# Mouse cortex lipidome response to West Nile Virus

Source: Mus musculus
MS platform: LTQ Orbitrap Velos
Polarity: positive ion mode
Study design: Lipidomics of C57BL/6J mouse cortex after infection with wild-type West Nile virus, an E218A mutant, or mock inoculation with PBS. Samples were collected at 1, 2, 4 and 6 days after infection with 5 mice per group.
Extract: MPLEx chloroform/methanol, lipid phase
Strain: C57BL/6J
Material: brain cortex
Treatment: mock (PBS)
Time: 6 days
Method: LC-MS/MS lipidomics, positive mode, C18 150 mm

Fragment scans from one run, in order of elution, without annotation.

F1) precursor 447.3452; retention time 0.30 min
141.041 100
431.146 98
289.234 96
307.177 72
429.247 30
99.136 20
402.277 13
288.351 11
430.197 9
343.002 8
148.957 8
385.306 8
389.418 7
438.365 5
141.860 5
403.041 5
321.163 4
383.280 4

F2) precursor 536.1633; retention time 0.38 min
299.061 100
281.051 90
149.045 66
415.036 48
344.976 25
359.028 15
221.084 14
167.055 13
223.063 9
341.018 7
326.966 6
239.094 4
128.953 3
225.043 3

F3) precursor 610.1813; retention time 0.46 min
355.069 100
285.009 35
221.084 31
299.061 21
149.045 20
281.051 17
239.095 11
400.984 10
415.035 6
418.994 6
344.974 5
266.998 3

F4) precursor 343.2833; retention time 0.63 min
231.137 100
243.111 76
325.095 38
119.030 37
240.186 29
298.072 20
280.160 16
299.163 15
285.153 15
301.178 15
326.172 13
101.046 9
283.238 8
203.219 8
214.021 7
199.092 6
301.908 6
225.177 5

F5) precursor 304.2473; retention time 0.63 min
164.920 100
128.953 17
218.864 17
209.005 7
213.000 6
178.837 6
207.093 6

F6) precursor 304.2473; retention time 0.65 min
287.173 100
259.047 40
285.969 18
164.832 17
197.159 12
204.958 10
113.031 9
260.745 9
203.117 9
277.780 9
241.049 8
295.798 8
221.911 8
244.017 7
223.163 6
183.127 6
269.223 5
121.129 4

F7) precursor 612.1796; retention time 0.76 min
357.041 100
355.035 54
356.075 38
579.210 9
595.154 9
594.195 9
221.174 7
223.047 6
283.018 4
567.632 4
371.160 3
282.135 3

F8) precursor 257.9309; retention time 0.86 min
241.141 100
239.213 64
240.120 50
223.102 36
216.866 29
198.208 27
201.183 17
197.098 17
180.102 15
214.043 14
212.929 12
230.146 11
181.149 11
183.166 11
71.065 10
242.105 9
199.199 9
124.156 8

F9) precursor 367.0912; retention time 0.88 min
308.924 100
340.061 32
348.955 11
350.061 8
322.350 5
175.055 4
306.918 3

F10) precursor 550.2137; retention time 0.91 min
533.077 100
220.976 33
369.112 33
443.121 22
295.089 18
531.592 8
506.786 4

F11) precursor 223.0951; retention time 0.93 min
164.957 100
209.011 7
106.904 6
207.031 6
196.934 6
128.954 5
182.896 5
163.147 4
182.967 4
149.022 4
109.101 3
121.101 3
123.117 3
164.924 3
205.121 3

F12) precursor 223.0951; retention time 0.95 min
177.023 100
205.172 46
207.018 12
187.228 10
195.145 9
163.115 7
167.053 5
164.083 4
179.004 4
182.018 3

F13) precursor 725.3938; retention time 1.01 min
351.373 100
339.975 70
333.302 68
707.922 62
708.588 42
639.664 38
706.945 35
681.874 33
640.731 32
662.205 29
584.758 24
667.478 23
397.304 23
364.370 21
664.901 19
636.515 19
693.795 18
605.628 18

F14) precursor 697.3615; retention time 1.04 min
680.367 100
323.365 56
679.239 50
599.534 34
634.638 31
652.579 29
340.010 27
611.773 20
612.823 20
610.127 14
522.521 13
512.324 13
475.045 10
543.519 10
606.557 9
621.147 9
639.688 8
305.231 8

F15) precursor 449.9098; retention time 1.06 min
433.007 100
405.169 62
364.752 41
434.269 39
432.241 29
309.217 19
327.285 19
423.744 18
260.231 15
295.317 13
220.093 12
314.865 11
278.320 10
405.925 10
284.861 10
385.363 10
422.715 10
142.043 8

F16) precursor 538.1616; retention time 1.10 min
521.120 100
505.057 34
282.969 12
281.061 8
519.956 8
282.012 4

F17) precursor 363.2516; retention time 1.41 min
247.004 100
99.010 33
265.053 30
148.964 21
344.926 18
346.011 4
318.802 4
302.964 3

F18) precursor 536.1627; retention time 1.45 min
299.061 100
281.050 75
149.044 57
415.035 44
344.975 24
223.063 13
359.027 13
167.055 11
221.084 10
341.017 8
326.966 5
225.042 5
239.094 4
147.065 4

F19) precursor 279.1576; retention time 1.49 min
204.920 100
149.051 24
261.219 17
166.983 14
251.134 6
223.248 5
262.185 3

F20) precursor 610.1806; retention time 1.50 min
355.069 100
221.084 30
285.009 26
299.061 17
149.045 16
281.051 14
239.095 12
400.984 11
415.035 9
344.974 6
418.993 5
167.055 3

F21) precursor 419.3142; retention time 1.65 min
275.080 100
127.040 63
293.122 58
148.862 16
85.080 15
401.658 13
400.748 13
71.090 7
334.985 5
338.188 5
261.206 3
403.089 3
360.996 3

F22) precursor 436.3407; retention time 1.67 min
98.984 100
210.950 21
128.953 16
212.946 11
337.774 5
149.022 5
258.046 4
410.716 4
254.798 4
182.895 4
422.991 4
98.010 4
387.019 4
351.771 4

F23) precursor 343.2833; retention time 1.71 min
231.065 100
243.092 62
118.980 41
298.849 36
325.010 29
240.163 22
326.259 18
280.300 14
282.770 10
229.092 10
203.041 9
101.040 9
297.116 8
162.975 8
307.172 7
263.031 7
225.174 6
213.142 6

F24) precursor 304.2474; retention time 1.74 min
287.143 100
258.191 34
286.105 32
258.953 28
164.915 25
259.882 22
260.790 19
218.890 18
161.074 16
269.064 14
202.147 13
262.920 13
127.110 11
244.211 10
222.834 10
206.828 9
194.056 9
191.059 9

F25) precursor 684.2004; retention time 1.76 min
359.028 100
355.069 76
341.017 72
221.084 48
429.087 33
225.043 32
149.044 30
285.010 20
299.061 18
400.983 16
281.051 14
239.094 14
475.001 8
396.355 7
583.125 7
418.995 6
312.179 6
537.646 5

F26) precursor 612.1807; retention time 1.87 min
357.067 100
355.069 65
356.069 42
221.085 36
285.009 27
149.045 23
287.006 17
281.050 15
299.061 14
420.991 12
301.057 12
402.984 12
239.093 11
241.088 11
128.954 8
485.378 7
92.906 7
582.169 7

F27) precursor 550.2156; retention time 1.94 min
533.056 100
369.054 40
220.997 38
443.088 29
295.091 20
487.087 10
487.950 6
517.103 6
464.866 4
465.836 3

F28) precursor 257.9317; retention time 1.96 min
241.089 100
240.190 66
197.963 29
223.101 29
199.983 16
173.144 12
225.189 11
187.157 11
211.878 10
149.162 10
229.255 10
185.178 9
216.167 8
145.938 7
201.031 7
181.073 7
222.086 7
99.090 6

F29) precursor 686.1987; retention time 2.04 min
431.121 100
429.155 39
430.071 19
668.293 14
357.010 10
343.002 9
355.036 9
356.180 7
641.206 7
642.492 6
340.973 6
579.269 5
501.412 5
622.692 4
653.119 4
546.312 4
601.943 4
669.294 3

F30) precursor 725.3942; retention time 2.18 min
351.379 100
707.326 79
708.407 63
340.184 32
333.336 32
654.374 29
681.651 27
680.738 22
639.489 22
628.891 22
662.248 19
627.548 19
640.109 16
663.125 15
264.314 12
642.910 12
493.005 12
645.372 11

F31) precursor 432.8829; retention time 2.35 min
320.889 100
322.879 73
318.865 12
210.905 11
208.882 8
415.216 3

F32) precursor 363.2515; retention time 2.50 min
247.020 100
99.121 30
265.108 21
344.872 17
149.007 15
318.160 4
345.964 3

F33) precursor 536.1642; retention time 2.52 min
299.061 100
281.051 83
149.045 61
415.035 47
344.976 21
221.084 14
359.028 12
223.063 12
341.018 11
167.055 10
326.964 6
239.094 5

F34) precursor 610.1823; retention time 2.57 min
355.069 100
285.009 29
221.084 29
149.045 19
281.050 18
299.061 16
239.094 14
400.983 9
415.036 9
418.995 6
344.976 4
267.000 4
167.055 3

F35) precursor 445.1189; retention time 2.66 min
430.179 100
429.129 20
428.164 15
401.208 14
411.096 6
347.893 6
383.228 5
179.121 5
342.035 5
386.194 5
437.813 4
341.152 4
402.321 4
345.179 4

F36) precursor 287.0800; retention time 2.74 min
176.968 100
242.071 49
269.159 35
187.034 10
270.149 7
224.854 6
178.017 4
252.025 4
259.189 4
243.099 4
143.040 4
145.011 3

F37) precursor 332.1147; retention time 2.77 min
290.247 100
248.200 29
191.807 6
271.752 4

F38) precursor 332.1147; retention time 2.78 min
314.247 100
287.066 79
290.358 74
315.108 36
269.197 18
273.999 15
275.998 12
252.316 9
253.038 7
251.068 7
249.286 7
241.084 7
229.100 6
282.112 6
297.188 6
270.321 6
172.891 5
312.251 4

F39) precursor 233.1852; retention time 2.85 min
233.189 100
170.117 27
215.142 25
174.085 16
171.792 15
121.101 13
150.877 12
163.075 12
201.904 11
187.146 10
93.906 9
93.904 9
170.165 9

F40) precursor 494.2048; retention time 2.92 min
449.166 100
476.337 66
477.327 30
475.689 16
485.556 16
462.354 15
362.206 15
431.198 11
458.166 10
448.493 10
459.266 8
449.812 8
450.664 8
434.503 8
419.349 6
482.186 5
313.242 5
404.024 5

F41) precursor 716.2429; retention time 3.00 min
268.012 100
699.464 64
698.562 31
707.866 22
563.151 18
433.191 15
517.485 15
671.358 8
655.395 7
504.285 7
652.591 7
531.465 7
653.547 6
565.152 5
693.361 4
505.138 4
684.210 4
235.234 4

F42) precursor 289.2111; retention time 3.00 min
106.086 100
228.203 38
107.089 30
289.211 11
245.138 7
271.246 7
261.185 6
227.202 5
241.154 4
247.170 4
272.128 4
95.086 4
179.073 4
97.065 3
124.999 3
271.169 3

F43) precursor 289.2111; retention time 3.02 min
244.081 100
271.209 24
106.051 21
272.177 11
107.076 10
228.142 8
261.200 6
226.102 5
243.151 4
244.983 3

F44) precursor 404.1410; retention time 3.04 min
386.283 100
387.306 57
359.804 32
369.118 19
341.195 15
385.124 12
348.042 10
291.077 8
241.095 8
358.148 8
259.163 7
279.082 7
323.696 7
388.257 7
212.965 6
282.255 6
330.139 6
126.037 5

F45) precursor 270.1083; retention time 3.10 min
136.062 100
137.065 34
270.109 27
138.068 12

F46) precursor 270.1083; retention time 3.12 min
135.984 100
136.970 54
137.937 28
252.140 4
210.144 3

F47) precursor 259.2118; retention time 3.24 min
196.132 100
168.138 55
227.148 50
242.148 48
224.139 36
179.107 34
241.160 32
199.123 24
241.194 23
145.102 22
121.102 19
106.865 18
107.048 17
256.033 16

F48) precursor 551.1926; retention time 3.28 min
350.279 100
221.083 71
377.153 55
433.175 44
149.044 40
222.086 38
361.156 33
341.343 31
218.939 31
148.955 31
132.077 28
199.931 27
170.115 27
266.082 27
107.035 26
283.221 26
546.602 25
115.966 25

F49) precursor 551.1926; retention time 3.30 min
533.382 100
534.328 53
532.476 27
519.398 26
350.264 25
284.155 23
505.395 22
268.028 21
518.374 14
433.197 13
377.150 13
283.136 12
447.223 12
391.179 9
515.257 9
449.239 9
517.491 9
221.008 9

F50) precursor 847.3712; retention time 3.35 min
765.188 100
787.223 84
830.039 82
656.635 76
760.498 43
759.575 36
662.846 29
745.632 22
605.707 21
758.602 21
815.401 18
826.087 18
490.399 17
684.140 16
634.689 16
449.337 15
504.262 14
675.676 13

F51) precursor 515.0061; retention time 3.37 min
186.995 100
268.998 55
104.992 37

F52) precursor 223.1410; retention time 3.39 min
179.147 100
206.147 21
151.162 14
194.015 8
205.202 8
177.064 7
206.957 4
158.998 4
153.077 3

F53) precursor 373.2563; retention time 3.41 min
357.077 100
290.995 79
355.164 44
285.191 36
187.082 30
356.155 30
299.145 19
341.387 19
219.063 16
269.048 15
328.697 14
247.212 13
303.325 11
185.174 11
337.340 10
328.085 10
282.025 9
271.205 9

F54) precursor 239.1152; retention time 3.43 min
239.116 100
133.086 49
221.092 9
208.060 5
196.986 5
180.100 4
177.112 4
151.097 4
141.868 3
167.072 3

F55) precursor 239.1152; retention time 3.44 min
132.989 100
221.050 31
176.994 27
89.026 20
195.059 14
151.079 9
222.161 7

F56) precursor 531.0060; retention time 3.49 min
513.073 100
514.087 31
470.893 28
486.995 27
496.178 21
468.924 19
400.143 17
522.127 17
290.987 16
345.360 16
489.157 13
499.398 13
360.245 11
451.191 11
466.889 11
415.045 10
509.011 10
490.866 10

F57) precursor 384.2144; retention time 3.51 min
366.146 100
367.157 93
324.107 61
311.346 39
352.135 36
349.347 34
340.133 19
356.128 18
337.235 17
269.246 15
363.997 13
334.382 12
255.207 12
339.236 10
354.375 8
282.211 7
268.036 7
340.946 7

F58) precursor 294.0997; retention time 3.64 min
136.062 100
294.100 41
113.040 4
159.045 4

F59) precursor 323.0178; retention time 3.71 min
210.906 100
305.180 79
277.290 25
212.984 19
207.103 18
260.126 14
281.011 13
208.878 13
249.157 13
278.212 12
280.212 9
224.924 8
294.085 8
165.163 7
240.157 7
117.135 7
241.044 7
291.313 6

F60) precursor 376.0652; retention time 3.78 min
358.966 100
340.941 45
358.193 11
360.002 10
313.145 5
290.990 5

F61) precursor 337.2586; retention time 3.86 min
320.214 100
319.245 62
305.034 21
260.224 8
301.265 8
277.236 7
279.183 6
303.180 5
197.191 4
294.139 4
321.815 4
287.128 4
249.157 4
302.211 3
201.224 3

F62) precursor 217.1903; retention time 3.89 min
172.082 100
199.098 40
200.068 22
155.041 14
183.098 13
173.104 8
185.149 8
171.009 6
146.998 5
143.126 4
159.138 4
161.030 4
117.005 3
189.031 3
164.108 3

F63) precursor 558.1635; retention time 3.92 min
291.025 100
540.326 12
541.315 8
290.022 4
523.245 3

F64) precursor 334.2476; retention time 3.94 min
316.147 100
317.150 73
302.111 26
289.216 25
137.058 17
221.089 14
198.133 12
237.140 10
271.157 10
185.100 9
292.260 9
248.096 9
290.181 9
96.968 8
275.024 7
169.094 7
212.910 7
176.136 7

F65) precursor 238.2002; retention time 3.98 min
220.088 100
207.057 90
179.062 46
221.128 43
125.015 35
221.166 15
128.107 13
152.026 7
220.140 6
221.146 6
193.143 5
194.136 4
117.091 4
206.114 3
227.120 3
163.030 3
139.078 3
201.979 3

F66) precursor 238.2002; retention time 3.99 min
193.028 100
220.195 76
221.168 23
207.029 14
175.090 9
149.053 6
206.060 5
194.175 5
203.020 4
150.012 4
106.025 3
151.889 3

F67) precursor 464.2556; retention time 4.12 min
446.236 100
447.137 38
292.147 16
428.195 14
419.358 9
432.441 7
293.050 6
429.332 5
171.047 3

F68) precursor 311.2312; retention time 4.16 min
276.160 100
294.161 89
293.190 70
259.112 26
277.115 18
258.118 18
248.143 11
215.098 10
233.143 10
241.073 8
250.198 7

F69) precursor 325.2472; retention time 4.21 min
290.218 100
308.208 63
307.240 29
272.197 23
273.176 18
291.170 10
255.165 9
262.225 4

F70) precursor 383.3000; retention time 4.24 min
325.246 100
170.117 79
290.212 74
365.318 66
273.184 63
311.169 61
248.094 55
255.175 53
365.209 48
272.200 44
297.150 44
247.241 39
163.150 38
294.336 31
331.193 30
146.928 30
327.078 30
350.380 29

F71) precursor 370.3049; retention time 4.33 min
328.080 100
252.170 60
327.079 19
149.045 16
324.208 15
101.060 15
310.197 15
145.986 13
296.182 13
347.267 12
139.156 12

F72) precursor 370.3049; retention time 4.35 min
325.187 100
352.176 24
312.208 17
353.275 14
338.235 9
199.108 6
335.254 6
307.149 6
289.086 6
328.101 3

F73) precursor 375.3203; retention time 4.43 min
172.107 100
294.178 72
312.173 59
357.223 41
307.084 24
257.148 21
212.120 21
216.002 13
305.305 12
330.267 9
358.185 8
217.103 7
256.106 6
339.253 5
321.303 4
289.214 4
234.077 4
235.054 3

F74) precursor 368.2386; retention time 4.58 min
350.214 100
280.093 25
194.090 22
351.195 16
333.205 14
308.226 12
250.057 10
332.223 8
165.054 8
238.142 8
294.238 7
322.179 6
220.037 6
208.999 6
206.033 5
336.248 5
224.140 5
251.078 5
